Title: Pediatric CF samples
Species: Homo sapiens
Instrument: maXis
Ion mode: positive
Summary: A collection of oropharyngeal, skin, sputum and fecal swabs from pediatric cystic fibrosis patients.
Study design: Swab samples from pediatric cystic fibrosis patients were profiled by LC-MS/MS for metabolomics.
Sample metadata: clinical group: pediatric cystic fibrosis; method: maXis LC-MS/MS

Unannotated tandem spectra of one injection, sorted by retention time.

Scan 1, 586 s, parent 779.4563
strong (>33%): 175.132 184.072 779.457
medium (8-33%): 115.075 117.092 157.124 233.173 389.253 425.312 447.293

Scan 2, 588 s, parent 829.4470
strong (>33%): 829.444
medium (8-33%): 184.074 407.206 408.211 483.388 827.497 827.616
weak (<8%): 296.259 773.386 825.462

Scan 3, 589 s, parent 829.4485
strong (>33%): 829.446
medium (8-33%): 147.100 155.114 175.133 184.072 315.107 407.204 827.497 827.611 827.701

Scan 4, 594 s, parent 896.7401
strong (>33%): 283.261 284.264
medium (8-33%): 186.124 217.116 327.277 415.340 437.037 617.317 893.657 893.729

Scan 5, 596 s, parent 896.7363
strong (>33%): 283.262 896.742
medium (8-33%): 137.133 284.267 509.357 893.517 893.564 893.662
weak (<8%): 365.152 894.604

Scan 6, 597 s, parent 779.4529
strong (>33%): 779.455
medium (8-33%): 115.074 184.073 233.174
weak (<8%): 117.090 146.982 157.121 175.131 185.075 595.471

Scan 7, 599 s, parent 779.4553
strong (>33%): 779.455
medium (8-33%): 184.074
weak (<8%): 117.090 146.981 175.130 215.163 251.127 723.389 776.433 777.465

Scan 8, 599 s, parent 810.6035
strong (>33%): 117.091 175.133 184.075 233.173 283.263 291.213 808.698
medium (8-33%): 157.122 407.304 807.556

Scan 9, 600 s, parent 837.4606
strong (>33%): 837.462
medium (8-33%): 309.279 311.291 337.100 735.385 835.637
weak (<8%): 175.135 277.215 737.390 835.536

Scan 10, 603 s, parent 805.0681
strong (>33%): 117.089 157.121 175.132 184.072 233.173 283.267 621.408
medium (8-33%): 291.215 292.220 389.258

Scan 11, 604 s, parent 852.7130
strong (>33%): 283.261
medium (8-33%): 133.085 284.263 296.259 671.599 815.560 816.058 816.562 849.463 849.697

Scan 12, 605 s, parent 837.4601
strong (>33%): 309.278 837.458
medium (8-33%): 175.135 177.109 781.385 834.465 834.721 835.477 835.578 835.600

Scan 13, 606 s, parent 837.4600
strong (>33%): 837.461
medium (8-33%): 309.281 835.481
weak (<8%): 310.282 311.294 337.234 538.275 781.402 835.626 835.679

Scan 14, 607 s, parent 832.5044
strong (>33%): 537.268 639.337
medium (8-33%): 184.072 279.086 309.276 409.215 425.143 435.206 481.213 640.354

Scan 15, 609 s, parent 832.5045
strong (>33%): 309.274 435.198 481.203 537.267 639.334
medium (8-33%): 184.072 279.082 335.150 538.271 640.342

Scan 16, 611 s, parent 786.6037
strong (>33%): 184.074 260.235 783.588 784.590
medium (8-33%): 185.073 243.213 337.101 588.531 782.600 783.535

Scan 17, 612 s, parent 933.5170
strong (>33%): 933.518
medium (8-33%): 177.109 186.117 337.026 467.076 497.324 521.122 522.137 929.707 930.621

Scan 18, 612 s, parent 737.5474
strong (>33%): 737.548
medium (8-33%): 151.143 164.917 271.262 295.205 323.258 734.525 734.578 735.499 735.558

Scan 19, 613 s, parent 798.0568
strong (>33%): 157.122 175.133 229.143 233.169 287.186 377.249 618.585 780.632 795.588 798.060

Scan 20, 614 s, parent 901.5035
strong (>33%): 901.502
weak (<8%): 199.166 283.263 284.264 285.269 635.339 897.656 899.573 899.660 899.719

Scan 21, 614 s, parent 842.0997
strong (>33%): 117.090 175.132 215.144 233.173 291.214 505.333 838.464 839.464 839.557 839.641

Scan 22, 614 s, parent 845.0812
strong (>33%): 175.130 244.167 447.292 842.595 845.078
medium (8-33%): 117.091 389.253 563.382 621.412 841.573

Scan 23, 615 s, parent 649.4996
strong (>33%): 337.103 649.500
medium (8-33%): 283.268 353.264 363.245 364.251 391.250 646.474 647.396 647.478

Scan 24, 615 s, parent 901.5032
strong (>33%): 901.502
weak (<8%): 283.259 323.255 508.126 635.338 897.734 898.599 899.490 899.564 899.651

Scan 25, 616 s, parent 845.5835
strong (>33%): 175.132 447.291 505.335 842.102 842.607 843.603 845.583
medium (8-33%): 215.147 563.385 843.100

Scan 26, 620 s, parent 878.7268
strong (>33%): 309.277 310.281 844.578 845.085 878.728
medium (8-33%): 99.082 117.086 233.176 311.287 808.599

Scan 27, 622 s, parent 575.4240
strong (>33%): 319.185 575.423
medium (8-33%): 93.074 291.158 317.169 320.190
weak (<8%): 206.160 215.101 572.461 573.416

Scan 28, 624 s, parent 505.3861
strong (>33%): 505.384
medium (8-33%): 199.167 235.126 261.122 320.872 466.311 503.361
weak (<8%): 107.085 217.221 366.150

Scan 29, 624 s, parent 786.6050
strong (>33%): 184.072 260.235 309.278 783.564 783.868 786.607
medium (8-33%): 133.089 261.220 570.521 720.542

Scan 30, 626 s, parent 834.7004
strong (>33%): 117.091 175.133 233.172 309.278
medium (8-33%): 115.073 157.125 310.278 389.252 563.374 834.703

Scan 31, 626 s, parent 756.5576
strong (>33%): 184.074
medium (8-33%): 125.056 155.068 191.107 365.145 457.315 753.557 753.613 754.618 756.553

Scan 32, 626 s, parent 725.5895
strong (>33%): 725.587
medium (8-33%): 199.167 284.265 413.268 438.296 439.287 447.306 583.891 706.485 723.500

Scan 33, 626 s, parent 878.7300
strong (>33%): 309.275 845.087
medium (8-33%): 117.090 233.180 310.279 843.573 844.583 845.594 846.099 878.719

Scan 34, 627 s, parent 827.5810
strong (>33%): 117.091 157.121 175.132 233.172 407.293 509.407 825.104 825.606 825.679 827.583

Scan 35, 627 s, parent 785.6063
strong (>33%): 184.072 783.550 785.607
medium (8-33%): 117.091 175.143 276.232 309.279 438.289 782.561 783.862

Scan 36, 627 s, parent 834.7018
strong (>33%): 115.077 309.277
medium (8-33%): 117.092 157.122 175.133 184.074 233.170 310.285 311.294 831.632

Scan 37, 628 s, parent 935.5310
strong (>33%): 935.531
medium (8-33%): 133.104 211.175 230.153 933.525 933.680
weak (<8%): 393.010 412.019 524.155 933.740

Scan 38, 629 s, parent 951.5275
strong (>33%): 951.528
medium (8-33%): 309.277 948.707 949.543 949.699
weak (<8%): 180.999 226.950 543.326 947.666 948.667

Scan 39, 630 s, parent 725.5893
strong (>33%): 725.593
medium (8-33%): 175.135 199.166 387.243 447.290 621.419 655.479 679.454 723.516 723.568

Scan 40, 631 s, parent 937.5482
strong (>33%): 935.531 937.546
weak (<8%): 283.265 307.258 309.241 395.026 469.100 768.431 934.734 935.699

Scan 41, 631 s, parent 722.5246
strong (>33%): 283.261 720.619
medium (8-33%): 175.131 186.122 233.174 284.261 361.276 447.295 719.514 720.501

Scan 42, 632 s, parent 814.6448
strong (>33%): 199.166 284.265 811.613 811.675 814.653
medium (8-33%): 245.191 283.257 810.479 810.604 812.649

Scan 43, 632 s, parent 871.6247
strong (>33%): 99.078 117.089 159.138 175.132 233.172 447.292 679.453 868.660 869.687 871.630

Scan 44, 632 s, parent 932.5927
strong (>33%): 395.022 411.016 413.033 467.076 469.095 525.157 581.220
medium (8-33%): 393.006 523.140 655.296

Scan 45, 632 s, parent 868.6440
strong (>33%): 99.082 115.074 117.093 157.124 175.131 233.173 291.218 389.255 505.331 866.692

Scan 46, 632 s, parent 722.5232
strong (>33%): 175.134 283.263 720.637
medium (8-33%): 117.091 157.123 184.074 233.172 284.271 505.340 679.453

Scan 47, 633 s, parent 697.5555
strong (>33%): 697.557
medium (8-33%): 695.544
weak (<8%): 183.100 227.128 262.251 395.253 399.235 630.524 694.554 694.603

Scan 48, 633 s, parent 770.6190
strong (>33%): 770.628
medium (8-33%): 159.136 199.170 200.177 284.266 291.233 447.287 485.278 767.527 768.610

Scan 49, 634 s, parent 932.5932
strong (>33%): 395.024 413.034 469.097 525.159 581.220 655.298
medium (8-33%): 393.009 526.160 711.362 841.496

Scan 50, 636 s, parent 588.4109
strong (>33%): 175.131 233.173 331.206 389.249 390.252 447.286 505.337 585.438 586.473
medium (8-33%): 301.140

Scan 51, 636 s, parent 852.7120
strong (>33%): 283.262
medium (8-33%): 115.073 117.090 284.266 415.348 849.679 850.706 852.716
weak (<8%): 567.442 850.614

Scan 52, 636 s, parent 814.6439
strong (>33%): 634.572 814.638
medium (8-33%): 199.170 283.265 635.587 652.582 653.595 810.677 811.555 812.587

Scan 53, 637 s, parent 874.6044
strong (>33%): 186.123 215.144 244.165 273.185 871.121 871.621 872.128 872.615 874.604
medium (8-33%): 447.292

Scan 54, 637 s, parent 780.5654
strong (>33%): 175.134 465.377 505.326 778.532 778.578 780.573
medium (8-33%): 117.090 157.123 233.171 563.387

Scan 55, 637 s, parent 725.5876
strong (>33%): 725.588
medium (8-33%): 117.092 186.122 199.170 233.178 380.245 505.337 723.578
weak (<8%): 283.260 723.480

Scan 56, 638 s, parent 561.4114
strong (>33%): 561.409
medium (8-33%): 559.393 559.516
weak (<8%): 109.102 110.070 133.109 164.081 219.096 262.256 353.332

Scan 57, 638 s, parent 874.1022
strong (>33%): 871.122 871.625 874.102
medium (8-33%): 186.123 215.144 244.164 273.185 302.206 679.460 872.123

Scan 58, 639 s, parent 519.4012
strong (>33%): 235.128 519.398
medium (8-33%): 236.134 356.287
weak (<8%): 109.062 177.123 240.202 263.124 354.338 517.388

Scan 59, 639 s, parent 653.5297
strong (>33%): 337.106 651.519 653.533
medium (8-33%): 207.135 264.267 317.203 343.221 401.229
weak (<8%): 359.260 373.235

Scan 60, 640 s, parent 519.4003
strong (>33%): 235.129
medium (8-33%): 236.130 519.403
weak (<8%): 145.099 151.109 246.156 261.139 324.287 501.390 502.376

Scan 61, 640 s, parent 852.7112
strong (>33%): 283.261 284.265
medium (8-33%): 117.093 307.261 351.292 849.686 850.657 850.708 852.712
weak (<8%): 175.126

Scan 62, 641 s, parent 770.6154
strong (>33%): 770.616
medium (8-33%): 184.075 199.171 227.196 767.575 768.576
weak (<8%): 233.180 284.267 411.361 766.589

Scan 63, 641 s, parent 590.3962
strong (>33%): 587.550 590.396
medium (8-33%): 233.176 307.187 371.240 438.284 447.293 505.331 563.370 588.556

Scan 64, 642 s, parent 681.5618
strong (>33%): 365.135 681.558
medium (8-33%): 199.168 337.100 366.136 401.231 679.458 679.515 679.566
weak (<8%): 109.099

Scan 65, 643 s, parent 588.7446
strong (>33%): 175.130 227.202 233.172 313.198 331.207 389.252 447.294 505.339 563.380 586.450

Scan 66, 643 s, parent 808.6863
strong (>33%): 283.261
medium (8-33%): 184.072 284.265 808.684
weak (<8%): 133.084 307.259 327.289 783.536 805.584 806.565

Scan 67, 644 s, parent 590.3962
strong (>33%): 587.547 590.395
medium (8-33%): 117.090 175.131 199.170 233.170 389.249 447.292 563.377 588.550

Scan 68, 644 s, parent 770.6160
strong (>33%): 770.618
medium (8-33%): 283.262 284.268 285.267 767.582 768.621
weak (<8%): 149.126 167.095 301.161 753.562

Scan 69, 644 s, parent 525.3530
strong (>33%): 525.354
medium (8-33%): 522.603
weak (<8%): 120.082 133.085 184.884 227.105 269.150 299.239 456.339 522.457

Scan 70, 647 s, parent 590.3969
strong (>33%): 199.168 389.246 590.400
medium (8-33%): 351.223 438.776 447.297 448.290 563.373 587.453 587.549

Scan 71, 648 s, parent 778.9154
strong (>33%): 117.091 157.121 175.132 233.174 291.212 349.257 389.245 563.383
medium (8-33%): 115.074 447.293

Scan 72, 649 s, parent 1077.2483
strong (>33%): 1074.265 1074.771 1075.276 1077.242
medium (8-33%): 117.089 157.124 159.136 233.175 273.186 1073.309

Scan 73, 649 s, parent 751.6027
strong (>33%): 751.604
medium (8-33%): 311.290 749.576
weak (<8%): 139.114 310.276 312.297 353.225 683.456 748.601 749.499

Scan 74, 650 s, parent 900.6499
strong (>33%): 157.125 159.142 175.133 186.122 206.136 233.173 349.252 505.343 897.672 898.681

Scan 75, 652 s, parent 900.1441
strong (>33%): 115.076 117.090 159.136 175.131 215.142 233.175 505.335 764.557 897.677 900.144

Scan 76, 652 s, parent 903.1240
strong (>33%): 115.077 117.091 389.260 679.455 765.580 899.683 900.146 900.658 901.610 903.122

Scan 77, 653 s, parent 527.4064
strong (>33%): 243.134 527.406
medium (8-33%): 525.418
weak (<8%): 145.099 147.117 151.107 215.083 244.146 451.378 525.366

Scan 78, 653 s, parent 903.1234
strong (>33%): 175.133 186.122 764.560 900.661 901.149 903.124
medium (8-33%): 233.176 447.291 899.671 900.148

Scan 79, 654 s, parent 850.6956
strong (>33%): 307.263
medium (8-33%): 263.230 283.264 284.269 308.263 309.276 323.256 847.642 848.622 850.689

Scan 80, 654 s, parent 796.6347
strong (>33%): 796.640
medium (8-33%): 218.109 227.200 252.235 310.285 311.291 591.562 793.539 793.607 794.632

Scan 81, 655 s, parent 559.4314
strong (>33%): 275.160
medium (8-33%): 276.164 303.190 559.432
weak (<8%): 161.095 261.147 273.149 275.225 277.167 557.421

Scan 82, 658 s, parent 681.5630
strong (>33%): 365.135 681.563
medium (8-33%): 284.263 337.101 679.556
weak (<8%): 283.262 343.221 366.133 678.525 679.491

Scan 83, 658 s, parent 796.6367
strong (>33%): 227.201 796.636
medium (8-33%): 217.095 228.198 311.300 337.104 483.380 627.618 794.589 794.683

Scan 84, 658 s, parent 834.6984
strong (>33%): 309.277 764.566 834.696
medium (8-33%): 175.137 310.283 549.426 765.567 831.669 832.545 832.689

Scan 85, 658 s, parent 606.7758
strong (>33%): 115.075 117.090 175.131 233.172 291.218 319.183 389.253 447.294 505.329 603.446

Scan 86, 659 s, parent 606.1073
strong (>33%): 115.074 319.187 389.249 447.288 505.333 563.374 603.458 604.459
medium (8-33%): 175.133 331.206

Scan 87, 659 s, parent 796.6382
strong (>33%): 227.197 796.637
medium (8-33%): 89.061 177.116 228.202 310.283 311.292 337.109 483.387 793.573

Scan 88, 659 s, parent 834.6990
strong (>33%): 309.277 764.560 765.570
medium (8-33%): 307.263 766.573 831.640 832.669
weak (<8%): 183.206 634.561 830.633

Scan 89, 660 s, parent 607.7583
strong (>33%): 115.074 117.090 175.132 233.173 389.250 447.293 505.333 563.375 605.483
medium (8-33%): 186.120

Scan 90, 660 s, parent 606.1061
strong (>33%): 117.092 175.132 319.187 389.252 447.292 505.332 563.375 603.459 604.459
medium (8-33%): 503.319

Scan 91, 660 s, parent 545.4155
strong (>33%): 233.115 261.148 545.410
medium (8-33%): 199.165 234.114 303.183 311.259 345.161 401.123 543.408

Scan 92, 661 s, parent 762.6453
strong (>33%): 283.261 307.260
medium (8-33%): 284.265
weak (<8%): 133.089 133.102 151.109 184.074 308.264 323.251 324.251

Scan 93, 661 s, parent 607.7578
strong (>33%): 117.091 157.122 175.129 186.122 233.174 389.253 447.295 505.333 563.377
medium (8-33%): 331.206

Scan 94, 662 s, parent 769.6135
strong (>33%): 767.599 769.612
medium (8-33%): 283.261 765.562 766.567
weak (<8%): 108.088 167.103 195.159 284.266 766.658

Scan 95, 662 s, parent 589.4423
strong (>33%): 305.173 589.444
medium (8-33%): 111.043 183.213 277.133 306.177 587.434 587.556
weak (<8%): 235.073 305.228

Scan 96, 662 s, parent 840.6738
strong (>33%): 227.199 840.668
medium (8-33%): 228.200 795.572
weak (<8%): 271.224 272.228 467.315 505.344 563.382 621.411

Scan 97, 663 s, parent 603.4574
strong (>33%): 319.186
medium (8-33%): 117.090 317.168 320.192 389.250 447.292 505.333 563.373 601.452 603.458

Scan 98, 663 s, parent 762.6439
strong (>33%): 283.262 307.262
medium (8-33%): 184.075 284.265 323.256
weak (<8%): 177.110 183.210 308.263 309.276 759.597

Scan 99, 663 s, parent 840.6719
strong (>33%): 227.199 840.661
medium (8-33%): 228.200 229.216 783.547 795.563 837.531 837.608 838.560 838.624

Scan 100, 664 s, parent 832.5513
strong (>33%): 309.276 764.564 765.571
medium (8-33%): 279.236 652.578 766.565 829.573 829.613 830.597 830.670

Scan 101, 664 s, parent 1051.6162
strong (>33%): 1051.615
medium (8-33%): 1049.606
weak (<8%): 361.378 453.029 529.107 583.167 639.221 640.240 679.468 1048.805

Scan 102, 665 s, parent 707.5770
strong (>33%): 365.133 707.578
medium (8-33%): 227.198 310.281 311.295 705.522
weak (<8%): 119.086 141.116 184.073 705.592

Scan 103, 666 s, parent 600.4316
strong (>33%): 319.186 443.346
medium (8-33%): 179.108 261.184 279.191 317.164 411.353 444.353 485.355 600.435

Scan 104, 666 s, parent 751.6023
strong (>33%): 227.200 751.603
medium (8-33%): 310.280 311.291 465.329 749.559
weak (<8%): 309.283 312.301 469.299 748.571

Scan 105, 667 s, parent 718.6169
strong (>33%): 283.262
medium (8-33%): 284.266 307.261
weak (<8%): 117.090 175.130 233.178 308.265 323.253 621.418 679.455

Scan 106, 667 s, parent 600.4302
strong (>33%): 319.187
medium (8-33%): 146.106 151.111 261.179 279.202 283.259 297.239 315.157 343.221 443.348

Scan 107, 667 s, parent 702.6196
strong (>33%): 309.277
medium (8-33%): 310.283 311.291 417.223 699.559
weak (<8%): 262.111 365.150 417.258 419.246 527.408

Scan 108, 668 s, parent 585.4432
strong (>33%): 301.177 585.449
medium (8-33%): 275.122 302.182 303.187 305.167 321.321 583.428 583.475
weak (<8%): 170.123

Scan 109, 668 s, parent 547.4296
strong (>33%): 235.129
medium (8-33%): 195.137 199.162 229.154 229.204 233.106 261.143 545.365 545.418 547.424

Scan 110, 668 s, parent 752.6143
strong (>33%): 227.199 752.606
medium (8-33%): 228.201 311.292
weak (<8%): 111.084 227.129 312.295 411.361 749.573 750.591

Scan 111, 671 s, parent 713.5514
strong (>33%): 713.553
medium (8-33%): 117.088 227.198 323.255 427.242 645.445 709.583 710.590 711.539 711.597

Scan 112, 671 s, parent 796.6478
strong (>33%): 227.200
medium (8-33%): 228.203 796.646
weak (<8%): 177.123 184.072 269.216 271.268 283.262 311.297 493.379

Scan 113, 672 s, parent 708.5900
strong (>33%): 227.199 365.136 708.582
medium (8-33%): 228.201 366.132
weak (<8%): 111.079 312.298 425.271 705.521 706.611

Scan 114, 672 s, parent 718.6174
strong (>33%): 283.262 307.262
medium (8-33%): 284.265 308.265 323.257
weak (<8%): 117.092 285.266 389.249 715.551 716.532

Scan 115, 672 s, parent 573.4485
strong (>33%): 261.144 573.445
medium (8-33%): 289.172 311.293 337.102 365.134 411.367 412.370
weak (<8%): 134.091 263.121

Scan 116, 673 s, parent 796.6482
strong (>33%): 227.199
medium (8-33%): 228.203 325.198 493.384 796.646
weak (<8%): 226.955 283.265 284.272 311.294 494.390

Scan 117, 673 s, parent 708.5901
strong (>33%): 227.199
medium (8-33%): 228.208 365.136
weak (<8%): 95.083 117.091 175.127 311.295 312.298 366.136 705.501

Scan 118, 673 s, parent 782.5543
strong (>33%): 117.092 175.131 186.122 233.177 291.214 389.252
medium (8-33%): 157.122 255.230 447.290 563.379
